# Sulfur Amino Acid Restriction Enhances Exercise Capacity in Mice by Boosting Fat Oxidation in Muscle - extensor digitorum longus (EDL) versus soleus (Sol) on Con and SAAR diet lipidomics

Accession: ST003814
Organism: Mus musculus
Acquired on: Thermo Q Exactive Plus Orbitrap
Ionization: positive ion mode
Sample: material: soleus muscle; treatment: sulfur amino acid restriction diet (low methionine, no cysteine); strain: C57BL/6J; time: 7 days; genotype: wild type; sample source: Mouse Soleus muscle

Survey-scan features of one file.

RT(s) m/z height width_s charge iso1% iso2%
688 850.594 8.9e5 10 1 60 15
688 444.367 6.7e5 15 - - -
688 449.337 5.1e5 8 - - -
688 453.466 4.5e5 10 - - -
688 326.341 3.4e5 10 - - -
688 980.608 3.1e5 10 1 73 -
689 408.325 2.2e6 10 1 35 -
689 492.404 1.9e6 10 1 34 -
689 429.239 7.8e5 10 1 26 -
689 450.357 6.9e5 10 1 28 -
689 495.430 6.2e5 13 1 48 -
689 261.148 3.9e5 10 - - -
689 640.613 3.1e5 11 - - -
691 508.457 8.6e5 11 1 33 -
691 357.299 5.5e5 10 - - -
691 336.311 4.2e5 8 - - -
692 399.325 5.6e5 11 1 29 -
692 379.281 3.1e5 17 - - -
693 783.573 8.5e5 8 1 51 -
693 950.634 4.1e5 15 1 74 -
695 393.296 1.1e6 10 1 24 -
695 470.420 9.6e5 10 1 27 -
695 259.190 5.6e5 8 - - -
695 416.372 4.1e5 10 - - -
695 458.420 3.3e5 10 - - -
696 378.229 7.3e5 10 - - -
696 780.516 3.1e5 20 1 42 -
698 312.325 2.6e6 18 1 21 -
699 582.545 6.7e5 21 1 41 -
699 374.326 4.9e5 10 - - -
700 802.739 1.1e6 49 - - -
700 808.548 7.4e5 11 1 56 -
700 320.175 6.9e5 10 - - -
700 361.345 4.7e5 56 - - -
700 360.168 4.7e5 10 - - -
700 341.304 3.7e5 13 - - -
702 464.430 8.2e5 10 - - -
702 447.404 3.2e5 13 - - -
703 519.513 7.2e5 10 1 41 -
703 616.613 5.1e5 10 1 42 -
703 658.292 4.2e5 10 - - -
705 818.590 1.3e6 24 1 46 11
705 575.305 1.2e6 9 1 37 29
705 367.356 9.6e5 53 1 28 -
705 345.314 7.2e5 84 - - -
706 662.409 5.2e5 9 1 39 33
706 386.341 4.7e5 16 1 28 -
706 400.341 3.7e5 27 - - -
708 381.314 5.8e5 11 1 30 -
708 352.357 4.0e5 9 - - -
709 542.477 8.4e5 13 1 34 -
710 874.566 1.3e6 11 1 54 15
710 385.346 6.3e5 8 1 27 21
710 273.257 3.4e5 13 - - -
712 838.558 1.2e6 20 1 51 -
712 494.565 5.2e5 10 1 31 -
712 453.429 4.7e5 14 - - -
712 489.383 3.4e5 11 - - -
713 875.212 1.2e6 8 1 44 13
713 477.383 8.4e5 10 - - -
713 379.320 7.9e5 8 1 28 -
713 437.446 7.1e5 10 1 29 -
713 383.399 6.6e5 10 - - -
713 672.402 5.3e5 13 1 39 -
713 303.304 4.6e5 10 - - -
713 338.541 4.0e5 8 - - -
713 463.367 3.5e5 10 - - -
715 374.341 1.5e6 10 1 27 -
716 473.317 7.1e5 10 1 32 -
716 560.422 4.3e5 7 - - -
716 338.142 4.0e5 8 - - -
716 516.477 3.1e5 18 - - -
716 420.404 3.0e5 8 - - -
716 628.613 3.0e5 10 1 57 -
717 614.597 9.8e5 13 1 43 -
717 576.417 6.9e5 6 - - -
719 642.629 3.0e6 10 1 42 10
719 489.312 1.5e6 8 1 34 -
719 564.534 4.1e5 8 - - -
719 676.302 3.2e5 6 - - -
720 479.243 1.8e6 14 1 23 10
720 381.372 1.0e6 35 1 27 -
720 252.021 5.4e5 11 - - -
720 750.599 5.1e5 15 1 50 -
720 332.156 4.9e5 10 - - -
720 658.292 4.9e5 8 - - -
720 469.119 3.8e5 8 - - -
720 254.018 3.3e5 10 - - -
722 964.614 2.5e6 8 1 61 21
722 449.323 2.1e6 8 1 26 13
722 444.368 1.5e6 8 - - -
722 359.330 1.3e6 55 - - -
722 531.280 1.2e6 10 1 28 -
722 376.297 1.1e6 10 - - -
722 517.459 9.9e5 10 1 35 -
722 950.634 9.2e5 10 1 65 -
722 355.299 8.6e5 102 - - -
722 445.328 6.9e5 8 - - -
722 336.287 6.6e5 8 - - -
722 259.169 6.6e5 17 - - -
722 484.377 6.3e5 11 - - -
722 698.285 5.3e5 7 - - -
722 477.319 5.2e5 7 - - -
722 548.307 5.2e5 10 - - -
722 564.365 4.9e5 7 - - -
722 389.339 4.8e5 24 - - -
722 404.315 4.6e5 8 - - -
722 423.346 4.6e5 10 - - -
722 762.128 4.3e5 12 - - -
722 405.333 4.3e5 12 - - -
722 415.356 4.0e5 72 - - -
722 491.101 3.7e5 6 - - -
722 440.313 3.6e5 6 - - -
722 412.260 3.5e5 8 - - -
722 803.542 3.5e5 14 - - -
722 515.443 3.4e5 7 - - -
722 347.330 3.4e5 81 - - -
722 425.360 3.4e5 12 - - -
722 388.320 3.3e5 7 - - -
722 304.261 3.3e5 10 - - -
722 419.261 3.2e5 48 - - -
722 802.596 3.2e5 6 - - -
722 547.433 3.0e5 7 - - -
723 358.201 2.2e6 157 1 24 -
723 870.562 2.0e6 8 1 49 30
723 393.297 1.9e6 14 1 22 30
723 969.569 1.8e6 8 1 60 22
723 357.314 1.5e6 55 - - -
723 363.286 1.5e6 8 1 19 -
723 483.271 1.4e6 12 1 19 -
723 439.355 1.1e6 15 1 32 -
723 822.186 1.0e6 12 1 33 -
723 363.156 1.0e6 11 1 23 -
723 513.270 9.9e5 12 1 31 -
723 739.574 9.0e5 11 1 49 -
723 955.590 8.9e5 8 1 64 -
723 568.529 8.6e5 17 1 39 -
723 844.546 8.3e5 11 1 51 -
723 451.339 7.6e5 10 - - -
723 840.572 7.1e5 8 1 55 -
723 479.349 6.7e5 11 - - -
723 573.485 6.5e5 10 - - -
723 321.239 6.5e5 11 - - -
723 506.360 6.4e5 7 - - -
723 467.204 6.2e5 8 - - -
723 751.631 6.2e5 10 1 55 -
723 467.349 6.1e5 10 - - -
723 774.563 6.0e5 10 1 65 -
723 477.333 5.6e5 11 - - -
723 465.318 5.4e5 7 - - -
723 403.355 5.4e5 18 - - -
723 796.546 5.4e5 8 - - -
723 437.339 5.0e5 11 - - -
723 460.363 5.0e5 11 - - -
723 820.547 5.0e5 10 1 60 -
723 487.375 4.7e5 8 - - -
723 441.224 4.7e5 14 - - -
723 453.370 4.5e5 10 - - -
723 433.328 4.5e5 8 - - -
723 399.323 4.5e5 11 - - -
723 721.584 4.4e5 10 1 58 -
723 677.357 4.4e5 11 - - -
723 477.355 4.4e5 11 - - -
723 726.507 4.1e5 8 - - -
723 557.489 4.1e5 12 - - -
723 379.296 4.1e5 10 - - -
723 428.313 4.1e5 6 - - -
723 465.333 3.9e5 10 - - -
723 453.334 3.8e5 10 - - -
723 358.308 3.8e5 11 - - -
723 447.344 3.7e5 8 - - -
723 507.364 3.7e5 10 - - -
723 860.540 3.7e5 7 - - -
723 603.495 3.4e5 11 - - -
723 503.443 3.4e5 10 - - -
723 495.344 3.3e5 7 - - -
723 411.346 3.3e5 12 - - -
723 830.531 3.3e5 10 - - -
723 531.438 3.1e5 6 - - -
723 749.596 3.0e5 8 - - -
723 505.386 3.0e5 11 - - -
723 497.360 3.0e5 10 - - -
723 826.594 3.0e5 8 - - -
724 421.328 2.4e6 8 1 23 19
724 463.354 2.3e6 10 1 28 -
724 822.563 2.1e6 11 1 46 26
724 423.213 1.9e6 11 1 26 -
724 465.370 1.6e6 10 1 29 -
724 707.605 1.4e6 11 1 54 -
724 842.590 1.3e6 8 1 48 -
724 702.506 1.2e6 11 1 47 -
724 864.573 1.1e6 8 1 55 -
724 724.488 1.1e6 8 1 48 -
724 377.302 1.1e6 8 - - -
724 451.354 9.9e5 8 1 24 -
724 433.365 9.1e5 12 1 25 -
724 487.448 7.4e5 7 - - -
724 696.269 6.4e5 7 - - -
724 481.365 6.0e5 11 - - -
724 329.242 6.0e5 15 - - -
